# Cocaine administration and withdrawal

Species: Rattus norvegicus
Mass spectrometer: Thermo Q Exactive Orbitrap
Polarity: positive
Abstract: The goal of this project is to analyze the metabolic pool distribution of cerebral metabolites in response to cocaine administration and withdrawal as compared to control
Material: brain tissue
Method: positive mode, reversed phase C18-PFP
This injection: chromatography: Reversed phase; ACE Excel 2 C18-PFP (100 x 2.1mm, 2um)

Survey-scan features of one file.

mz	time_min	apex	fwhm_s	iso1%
191.2	2.53	1.5e5	3	-
447.1	2.53	1.5e5	2	-
364.1	2.53	1.4e5	3	-
358.0	2.53	1.4e5	2	-
168.2	2.54	1.3e6	3	-
352.9	2.54	6.6e5	2	34
351.9	2.54	3.1e5	2	-
573.8	2.54	2.0e5	2	-
597.7	2.54	1.9e5	3	-
374.9	2.54	1.5e5	2	25
261.2	2.55	2.1e5	2	14
185.1	2.56	6.0e6	3	-
368.9	2.56	2.0e6	2	19
202.0	2.56	8.6e5	3	15
385.5	2.56	2.4e5	2	20
390.9	2.56	2.2e5	2	25
207.1	2.56	1.7e5	3	-
368.1	2.57	6.8e5	2	-
201.3	2.57	3.1e5	3	-
606.0	2.57	1.4e5	2	63
184.2	2.58	2.8e5	1	-
531.5	2.58	1.4e5	3	35
401.8	2.59	2.5e5	3	-
599.7	2.59	1.5e5	2	-
415.7	2.61	2.1e6	2	19
357.0	2.61	1.4e6	2	19
567.1	2.61	3.9e5	2	-
414.0	2.61	3.1e5	2	-
95.8	2.61	2.0e5	6	-
235.2	2.63	5.2e5	2	17
344.2	2.63	4.3e5	2	18
195.9	2.64	1.5e5	6	-
375.1	2.64	1.4e5	2	25
530.0	2.65	1.4e5	2	16
190.1	2.65	1.4e5	7	23
627.8	2.66	1.9e5	2	9
488.6	2.66	2.8e5	2	-
651.0	2.66	1.3e5	4	39
302.2	2.67	2.9e5	1	19
449.8	2.68	2.0e5	2	35
